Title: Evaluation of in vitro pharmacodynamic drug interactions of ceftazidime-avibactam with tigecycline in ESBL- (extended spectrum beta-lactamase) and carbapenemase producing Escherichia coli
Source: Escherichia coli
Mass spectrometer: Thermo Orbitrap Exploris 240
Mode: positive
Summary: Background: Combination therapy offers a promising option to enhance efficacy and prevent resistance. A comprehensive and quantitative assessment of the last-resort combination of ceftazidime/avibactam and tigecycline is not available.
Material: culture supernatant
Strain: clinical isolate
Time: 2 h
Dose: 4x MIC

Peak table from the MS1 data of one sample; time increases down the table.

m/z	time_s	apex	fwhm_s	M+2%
118.0861	1	3.6e6	9	-
86.0963	1	3.5e6	4	-
150.0581	5	3.2e6	16	-
120.0654	5	2.8e6	8	-
86.0963	6	3.5e6	5	-
72.0806	7	2.2e6	13	-
90.0548	8	3.4e6	11	-
86.0963	11	3.5e6	4	-
117.0738	11	1.3e6	5	-
76.0392	11	9.5e5	14	-
74.0600	13	8.2e5	6	-
106.0497	14	6.5e5	15	-
118.0861	15	3.6e6	11	-
86.0963	15	3.5e6	6	-
120.0654	15	2.9e6	12	-
132.0653	18	2.4e6	21	-
76.0392	19	9.7e5	15	-
86.0963	20	3.4e6	10	-
60.0443	23	1.2e6	15	-
90.0548	24	3.5e6	11	-
130.0497	24	1.2e6	17	-
150.0581	26	3.2e6	10	-
106.0497	26	6.5e5	20	-
132.1018	28	7.2e6	3	-
86.0963	29	3.3e6	3	-
150.0582	31	3.1e6	8	-
76.0392	31	9.8e5	5	-
86.0963	32	3.5e6	6	-
104.0705	32	1.3e6	15	-
132.1017	33	7.6e6	4	-
118.0861	33	3.5e6	7	-
120.0654	33	2.9e6	11	-
132.0654	33	2.6e6	43	-
72.0806	33	2.2e6	15	-
90.0548	35	3.4e6	5	-
132.1018	37	7.4e6	4	-
90.0548	38	3.3e6	22	-
60.0443	39	1.2e6	17	-
72.0806	40	2.0e6	14	-
708.5106	41	1.9e6	6	15
548.4258	41	9.0e5	6	-
577.4468	41	8.7e5	6	-
606.4675	41	7.2e5	8	-
664.5084	41	7.1e5	8	-
654.3312	41	7.0e5	6	-
635.4882	41	6.7e5	9	-
519.4051	41	6.6e5	8	-
778.5156	41	6.0e5	9	-
530.3471	42	9.4e5	4	-
422.2536	42	9.2e5	5	-
685.4346	42	8.0e5	8	-
523.2451	42	6.3e5	5	-
420.3318	42	6.0e5	5	-
485.2894	43	4.6e6	6	11
502.3159	43	4.3e6	6	30
526.4309	43	2.2e6	6	-
482.4047	43	2.1e6	6	-
570.4569	43	2.0e6	6	-
350.3262	43	1.8e6	6	17
333.2997	43	1.7e6	6	-
614.4829	43	1.6e6	6	-
438.3786	43	1.6e6	6	-
130.0497	43	1.3e6	26	-
399.2504	43	1.3e6	6	-
496.4204	43	1.2e6	6	-
540.4464	43	1.2e6	6	-
406.2433	43	1.1e6	6	-
452.3943	43	1.1e6	6	-
702.5350	43	9.7e5	6	-
628.4985	43	8.8e5	6	-
394.3525	43	8.5e5	6	-
672.5248	43	8.2e5	6	-
319.2840	43	8.1e5	6	-
776.5717	43	6.4e5	6	-
418.2434	43	6.1e5	6	-
408.3682	43	6.0e5	8	-
468.3891	44	4.7e6	6	-
512.4152	44	4.7e6	6	5
556.4413	44	4.3e6	6	7
424.3631	44	3.7e6	6	-
600.4673	44	3.5e6	6	-
644.4935	44	2.7e6	6	-
380.3369	44	2.0e6	6	-
688.5194	44	1.7e6	6	-
318.2400	44	1.6e6	5	-
363.3103	44	1.3e6	6	-
732.5456	44	1.3e6	5	-
658.5091	44	1.2e6	6	-
584.4726	44	1.1e6	6	-
458.3472	44	9.3e5	6	-
502.3733	44	9.2e5	6	-
746.5612	44	6.8e5	5	-
546.3993	44	6.7e5	6	-
475.2969	44	6.2e5	7	-
269.1382	44	6.2e5	6	-
414.3212	44	6.0e5	6	-
680.4792	45	8.1e6	9	11
415.2113	45	7.2e6	6	4
280.2632	45	6.5e6	6	-
268.2269	45	4.5e6	6	-
536.1649	45	4.0e6	7	28
432.2379	45	2.9e6	6	-
270.2426	45	1.3e6	7	-
282.2425	45	7.1e5	6	-
338.3415	46	4.4e6	7	-
312.2531	46	2.8e6	6	15
292.2269	46	2.3e6	6	-
252.2320	46	1.3e6	5	-
336.2507	46	1.1e6	6	-
334.2350	46	9.5e5	6	-
279.2316	46	8.1e5	7	-
322.2010	46	6.0e5	6	-
263.2368	46	6.0e5	6	-
387.1929	47	4.4e6	5	-
298.2738	47	4.2e6	5	-
294.2425	47	4.1e6	6	-
316.2844	47	3.0e6	5	-
313.2483	47	2.8e6	5	-
228.1956	47	2.5e6	8	-
314.2687	47	2.4e6	6	-
310.2374	47	1.3e6	6	-
278.2476	47	1.1e6	5	-
338.2662	47	1.0e6	5	-
343.2224	47	6.9e5	5	-
308.2218	47	6.3e5	6	-
299.2327	48	4.1e6	7	-
347.2327	48	2.5e6	5	-
309.2269	48	1.3e6	4	-
298.3466	48	1.2e6	5	-
384.2855	48	6.9e5	5	-
396.2856	48	6.3e5	5	-
333.2170	48	2.7e6	5	-
226.1800	48	2.5e6	4	48
327.1912	48	2.3e6	5	-
368.4249	48	1.8e6	5	-
341.2069	48	1.4e6	4	-
380.2541	48	1.1e6	4	-
244.1906	48	1.0e6	4	-
315.1912	48	8.8e5	5	-
330.2636	48	8.1e5	4	-
301.1756	48	6.8e5	5	-
328.2479	48	6.7e5	5	-
172.1330	48	6.1e5	6	-
356.2541	49	7.4e6	3	-
305.1858	49	5.5e6	4	-
354.2385	49	5.0e6	4	-
297.2170	49	4.4e6	3	-
467.3225	49	3.9e6	3	-
158.1174	49	3.5e6	5	-
261.1596	49	3.0e6	4	-
363.2276	49	3.0e6	4	-
301.2119	49	2.6e6	3	-
331.2012	49	2.4e6	4	-
358.3677	49	2.3e6	3	-
181.1334	49	1.9e6	5	-
402.2384	49	1.6e6	4	-
291.1701	49	1.5e6	14	-
352.2229	49	1.4e6	5	-
420.2489	49	1.1e6	6	-
491.2860	50	7.6e6	4	-
471.2446	50	7.2e6	3	-
246.2425	50	6.8e6	4	-
213.1596	50	4.8e6	5	-
274.2739	50	4.8e6	4	-
392.2541	50	4.7e6	4	-
489.3068	50	3.7e6	4	-
505.3014	50	2.3e6	4	-
432.2800	50	2.1e6	3	-
473.2756	50	1.9e6	4	-
476.3060	50	1.9e6	3	-
558.3272	50	1.6e6	4	-
552.3750	50	1.6e6	5	-
388.2537	50	1.6e6	3	-
324.1916	50	1.6e6	10	-
520.3324	50	1.4e6	3	-
344.2281	50	1.3e6	5	-
288.2895	50	1.3e6	3	-
390.2022	50	1.2e6	7	-
386.2282	50	1.1e6	5	-
481.2615	50	1.0e6	4	-
287.1963	50	1.0e6	5	-
402.2232	50	9.7e5	3	-
167.1177	50	7.7e5	7	-
425.2755	50	6.6e5	6	-
245.1283	51	7.9e6	6	-
257.1858	51	4.2e6	12	-
374.1742	51	2.7e6	11	-
459.2600	51	2.5e6	7	-
358.2697	51	2.4e6	7	-
498.3031	51	1.7e6	4	-
423.2600	51	1.6e6	7	-
457.2654	51	1.5e6	7	-
553.3331	51	1.0e6	5	-
553.8007	51	1.0e6	5	-
756.5221	51	8.8e5	13	-
358.2333	51	7.2e5	5	-
393.2097	51	7.0e5	5	-
409.1835	51	6.5e5	5	-
541.2611	51	6.4e5	4	-
489.2372	52	1.5e6	9	-
511.2870	52	9.6e5	5	-
303.2138	53	1.3e6	6	-
429.2705	53	1.2e6	7	-
376.2552	53	1.1e6	5	-
343.2054	54	6.0e6	11	-
118.0861	54	5.2e6	34	-
497.2714	54	2.7e6	10	-
411.2600	54	2.2e6	11	-
374.2284	54	2.0e6	16	-
195.1225	54	1.2e6	13	-
527.2820	54	1.1e6	9	-
72.0806	55	3.0e6	20	-
463.2888	55	2.6e6	9	-
415.2549	56	3.7e6	14	-
191.1542	56	3.5e6	13	-
440.2501	56	9.6e5	10	-
243.1491	56	7.5e5	12	-
179.1541	56	6.9e5	11	-
227.1389	57	3.4e6	15	-
479.2973	57	2.4e6	12	-
270.1923	57	1.9e6	17	-
213.1232	57	1.5e6	21	-
371.2286	57	1.3e6	15	-
479.2625	57	1.3e6	10	-
321.1807	57	1.1e6	7	-
364.1840	57	1.0e6	7	-
378.2134	57	9.0e5	21	-
165.1385	57	7.6e5	12	-
443.2498	57	6.3e5	17	-
255.1701	58	3.2e6	12	-
376.1864	58	3.0e6	12	-
485.2603	58	2.0e6	5	-
261.1231	58	2.0e6	15	-
259.1651	58	1.9e6	8	-
584.3284	58	1.9e6	6	-
340.1866	58	1.6e6	7	-
120.0806	58	1.4e6	35	-
360.1585	58	1.2e6	7	-
151.1228	58	1.1e6	15	-
449.2732	58	9.5e5	9	-
328.1866	58	9.2e5	7	-
657.4170	58	6.9e5	11	-
414.2345	58	6.6e5	17	-
178.0683	58	5.9e5	7	-
189.1021	59	1.7e6	7	-
100.0742	59	1.3e6	7	-
247.1110	59	1.2e6	9	-
360.1915	59	1.1e6	22	-
333.2214	59	7.1e5	19	-
300.1551	59	6.3e5	14	-
243.1703	59	6.1e5	17	-
687.5011	60	8.6e6	7	9
471.2447	60	2.8e6	6	-
316.1289	60	1.4e6	8	-
780.5218	60	1.1e6	6	-
295.1108	60	9.8e5	5	-
380.1942	60	9.8e5	13	-
211.1076	60	8.7e5	20	-
183.1126	60	7.6e5	19	-
345.2513	60	6.4e5	8	-
585.4330	60	6.3e5	8	-
588.4324	61	7.5e6	5	-
413.2757	61	7.5e6	7	-
669.4536	61	7.1e6	6	-
366.2360	61	5.8e6	11	-
326.2072	61	4.1e6	23	-
586.3804	61	3.9e6	6	-
289.1544	61	3.9e6	5	-
683.4694	61	3.6e6	6	-
382.2100	61	3.5e6	10	-
150.0582	61	3.3e6	48	-
376.2227	61	2.5e6	7	-
181.0970	61	2.3e6	26	88
364.2203	61	2.3e6	8	-
461.2731	61	2.0e6	14	-
709.4825	61	1.9e6	7	-
199.1804	61	1.8e6	9	-
693.4514	61	1.6e6	5	-
104.0705	61	1.5e6	63	-
505.3018	61	1.4e6	6	-
754.5061	61	1.4e6	7	-
622.4165	61	1.2e6	5	-
707.4668	61	1.1e6	7	-
766.5062	61	1.1e6	7	-
620.3645	61	1.1e6	7	-
185.1647	61	1.1e6	11	-
477.2470	61	9.3e5	15	-
326.1707	61	7.4e5	9	-
243.1895	61	6.7e5	19	-
586.4167	61	6.5e5	6	-
199.1076	61	5.2e6	20	-
332.2177	61	4.9e6	19	-
659.4697	61	4.4e6	10	7
657.4539	61	4.2e6	8	-
655.4380	61	4.1e6	6	-
330.2384	61	3.3e6	7	-
560.4011	61	3.2e6	9	-
394.2334	61	3.0e6	9	-
360.2126	61	2.8e6	15	8
350.2047	61	2.7e6	11	-
489.2737	61	1.9e6	5	-
318.2021	61	1.8e6	17	-
572.4012	61	1.8e6	14	-
532.3100	61	1.4e6	9	-
366.1787	61	1.2e6	14	-
246.1827	61	1.2e6	9	-
408.2489	61	1.0e6	6	-
445.3018	61	9.9e5	7	-
169.0970	61	9.6e5	19	-
337.2231	61	9.3e5	9	-
740.4907	61	8.5e5	5	-
691.4357	61	8.2e5	6	-
548.2839	61	6.9e5	11	-
574.4173	61	6.6e5	9	-
228.4180	61	6.4e5	10	-
679.4366	61	6.3e5	13	-
329.2197	61	6.2e5	7	-
314.2072	62	4.1e6	21	-
643.4381	62	3.6e6	9	-
681.4517	62	9.6e5	15	-
631.4381	62	9.6e5	9	-
171.1491	62	8.8e5	23	-
201.1232	62	8.5e5	20	-
653.4205	62	7.6e5	7	-
268.1291	62	6.9e5	8	-
313.1544	62	6.5e5	4	-
88.1119	63	1.1e6	31	-
242.1862	64	4.2e6	24	-
263.1423	64	1.2e6	15	-
641.4223	64	7.7e5	9	-
395.2368	64	6.0e5	11	-
338.2047	65	2.5e6	14	-
199.1440	65	2.4e6	19	-
336.1916	65	1.8e6	18	-
354.1787	65	1.4e6	20	-
302.2072	65	7.2e5	20	-
544.3699	66	9.9e5	13	-
90.0548	68	3.4e6	17	-
120.0806	70	1.3e6	15	-
123.0844	70	7.6e5	61	-
155.0814	71	1.9e6	21	-
120.0807	80	1.1e6	10	-
594.3973	80	7.5e5	32	-
566.3656	80	6.1e5	27	-
332.3309	83	8.1e6	31	-
132.1018	84	7.3e6	7	-
299.2328	84	6.1e5	5	-
354.2386	85	1.3e6	5	-
347.2328	85	6.5e5	6	-
154.0861	86	5.7e6	19	-
304.2996	86	4.1e6	31	-
315.2276	86	1.1e6	5	-
333.2165	86	6.5e5	6	-
340.2228	87	6.3e6	5	-
341.2070	87	7.9e5	4	-
251.1586	87	7.8e5	17	-
251.1569	87	6.4e5	14	-
362.2046	87	6.1e5	4	-
370.2698	87	3.0e6	6	-
297.2170	87	2.2e6	5	-
147.1127	87	9.7e5	46	-
380.2540	87	6.2e5	5	-
283.2013	88	7.8e5	6	-
400.2803	88	6.1e5	5	-
301.2119	89	3.4e6	6	-
333.3343	89	2.1e6	32	-
327.1911	89	1.3e6	5	-
398.2283	89	6.1e5	7	-
195.1126	90	3.1e6	5	-
282.1809	90	2.7e6	4	-
252.1474	90	1.2e6	19	-
313.1543	90	7.4e5	5	-
154.0861	91	6.9e6	7	-
356.2541	91	4.1e6	5	-
144.1018	91	3.8e6	5	-
325.1755	91	2.6e6	4	-
239.1488	91	1.8e6	7	-
365.1857	91	1.7e6	4	-
467.3223	91	1.6e6	5	-
386.2647	91	1.1e6	5	-
112.1119	91	8.2e5	5	-
368.2541	92	5.0e6	4	-
331.2013	92	4.9e6	4	-
287.1963	92	4.4e6	6	-
268.1653	92	9.7e5	4	-
335.1962	92	8.6e5	7	-
172.0426	93	7.9e6	3	-
213.1233	93	6.6e6	4	-
261.1232	93	6.4e6	4	-
192.1018	93	6.3e6	3	-
191.1541	93	5.3e6	4	-
243.1702	93	4.3e6	4	-
273.1807	93	2.7e6	4	-
202.0862	93	2.7e6	3	-
323.1422	93	2.5e6	3	-
363.2276	93	2.4e6	5	-
165.1385	93	2.4e6	4	-
311.1599	93	2.3e6	4	-
453.3069	93	2.2e6	5	-
294.1810	93	2.0e6	4	-
